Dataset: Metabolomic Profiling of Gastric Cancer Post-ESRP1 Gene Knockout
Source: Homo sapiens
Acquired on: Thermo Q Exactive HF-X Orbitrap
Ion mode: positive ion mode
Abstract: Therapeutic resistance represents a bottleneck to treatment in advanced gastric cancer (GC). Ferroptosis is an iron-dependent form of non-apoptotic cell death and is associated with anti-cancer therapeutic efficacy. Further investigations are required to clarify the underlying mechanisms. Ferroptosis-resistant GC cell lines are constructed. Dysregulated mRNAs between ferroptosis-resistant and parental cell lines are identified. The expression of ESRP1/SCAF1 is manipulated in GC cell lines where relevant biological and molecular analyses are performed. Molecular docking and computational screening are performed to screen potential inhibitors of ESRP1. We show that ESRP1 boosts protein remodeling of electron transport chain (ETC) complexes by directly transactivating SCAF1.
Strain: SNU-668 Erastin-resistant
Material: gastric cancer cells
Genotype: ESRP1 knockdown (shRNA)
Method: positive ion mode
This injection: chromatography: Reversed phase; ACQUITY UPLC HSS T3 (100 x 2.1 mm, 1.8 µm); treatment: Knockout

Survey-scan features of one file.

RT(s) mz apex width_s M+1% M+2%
458 414.926 4.6e6 5 - -
458 330.006 4.6e6 3 - -
458 331.002 4.2e6 3 - -
458 257.052 4.1e6 3 - -
458 151.536 4.1e6 3 - -
458 505.260 4.0e6 6 - -
458 258.049 4.0e6 4 - -
458 416.924 3.8e6 4 - -
458 181.031 3.7e6 3 - -
458 184.082 3.5e6 10 - -
458 112.013 2.9e6 3 - -
458 387.928 2.7e6 3 - -
458 435.955 2.5e6 4 - -
458 481.900 2.3e6 2 - -
458 206.114 2.1e6 4 - -
459 104.062 1.3e7 8 - -
459 301.942 8.6e6 5 25 -
459 179.054 7.5e6 6 - -
459 117.040 6.5e6 10 - -
459 217.116 6.3e6 8 - -
459 92.542 5.9e6 7 - -
459 143.048 4.1e6 7 - -
459 100.050 4.0e6 7 - -
459 337.969 4.0e6 3 - -
459 349.240 3.7e6 9 - -
459 258.919 3.6e6 4 - -
459 113.107 3.5e6 9 - -
459 377.193 2.7e6 5 - -
459 150.112 2.3e6 8 - -
459 327.984 2.1e6 3 - -
459 131.037 5.8e6 8 - -
459 186.981 5.0e6 4 - -
459 244.175 4.4e6 8 - -
459 130.041 4.4e6 8 - -
459 75.033 4.3e6 6 - -
459 320.973 4.2e6 4 - -
459 165.067 4.1e6 11 - -
459 524.291 4.1e6 4 - -
459 203.170 3.0e6 12 - -
459 203.149 2.4e6 3 - -
459 225.992 2.1e6 4 - -
460 139.988 1.2e7 5 - -
460 82.540 5.8e6 5 - -
460 173.141 4.2e6 13 - -
460 95.543 3.8e6 8 - -
460 360.002 3.2e6 5 - -
460 220.981 2.4e6 5 - -
460 462.218 1.9e6 6 - -
460 184.985 9.9e6 4 - -
460 112.018 8.1e6 4 - -
460 174.957 6.4e6 4 - -
460 99.513 4.6e6 3 - -
460 141.983 4.3e6 4 - -
460 176.952 2.8e6 4 - -
460 414.305 3.5e6 12 - -
460 140.996 3.3e6 6 - -
460 406.895 2.6e6 6 - -
460 182.146 2.5e6 4 - -
460 209.052 2.5e6 7 - -
460 111.522 2.2e6 6 - -
461 300.024 3.8e6 5 - -
461 356.263 3.0e6 3 - -
461 89.116 2.8e6 6 - -
461 280.992 2.3e6 6 - -
461 245.135 2.0e6 5 - -
461 472.347 2.0e6 7 - -
461 303.054 1.5e6 5 - -
461 186.044 9.8e6 10 - -
461 415.210 2.9e6 4 - -
461 90.507 2.2e6 5 - -
461 111.558 2.1e6 5 - -
461 338.209 1.9e6 6 - -
461 265.024 1.5e6 4 - -
461 320.067 1.5e6 2 - -
462 81.521 8.1e6 11 - -
462 119.988 3.3e6 12 - -
462 239.966 2.9e6 6 - -
462 286.018 2.2e6 5 - -
462 427.377 1.9e6 7 - -
462 287.014 1.8e6 7 - -
462 339.237 1.7e6 8 - -
462 214.004 1.5e6 6 - -
462 111.039 3.0e6 6 - -
462 291.007 3.0e6 6 - -
462 289.995 2.6e6 4 - -
462 281.266 2.2e6 10 - -
462 158.049 2.1e6 11 - -
462 263.236 2.0e6 8 - -
462 270.964 1.7e6 10 - -
462 83.018 1.6e6 10 - -
462 239.017 1.1e6 9 - -
463 97.992 4.2e6 9 - -
463 170.108 2.1e6 8 - -
463 266.986 4.4e6 7 - -
463 99.531 3.1e6 12 - -
463 310.310 3.0e6 8 - -
463 247.956 2.7e6 8 - -
463 197.037 2.2e6 6 - -
463 271.976 2.1e6 6 - -
463 204.062 1.4e6 6 - -
463 284.294 1.3e6 9 - -
463 246.022 1.1e6 3 - -
463 179.049 1.1e6 8 - -
464 145.017 2.9e6 9 - -
464 82.535 2.6e6 5 - -
464 147.516 1.9e6 4 - -
464 74.534 1.6e6 5 - -
464 208.955 1.4e6 3 - -
464 258.989 1.1e6 8 - -
464 83.048 2.6e6 5 - -
464 154.005 2.0e6 3 - -
464 170.026 1.6e6 9 - -
464 293.004 1.5e6 4 - -
464 112.979 1.1e6 5 - -
465 139.018 2.5e6 10 - -
465 84.067 2.3e6 7 - -
465 74.097 1.3e6 4 - -
465 91.055 1.1e6 2 - -
465 170.106 1.7e6 7 - -
465 190.101 1.6e6 4 - -
466 88.076 4.7e6 7 - -
466 117.022 1.4e6 7 - -
466 102.536 1.4e6 5 - -
466 174.953 9.5e5 3 - -
466 258.047 7.9e5 9 - -
466 284.285 1.0e6 7 - -
467 141.051 9.1e6 11 - -
467 151.070 1.9e6 6 - -
467 92.043 1.8e6 7 - -
467 177.097 9.9e5 7 - -
468 151.002 1.7e6 9 - -
469 111.061 9.1e5 2 - -
469 104.049 8.3e5 9 - -
470 103.112 6.2e6 13 - -
470 84.096 2.0e6 4 - -
470 71.530 8.2e5 2 - -
470 423.954 8.1e5 4 - -
471 142.053 1.4e6 6 - -
471 112.068 9.1e5 7 - -
472 104.062 3.3e6 10 - -
472 147.516 1.0e6 7 - -
473 94.042 1.4e6 7 - -
475 102.092 1.2e7 3 - -
475 103.112 7.5e6 3 - -
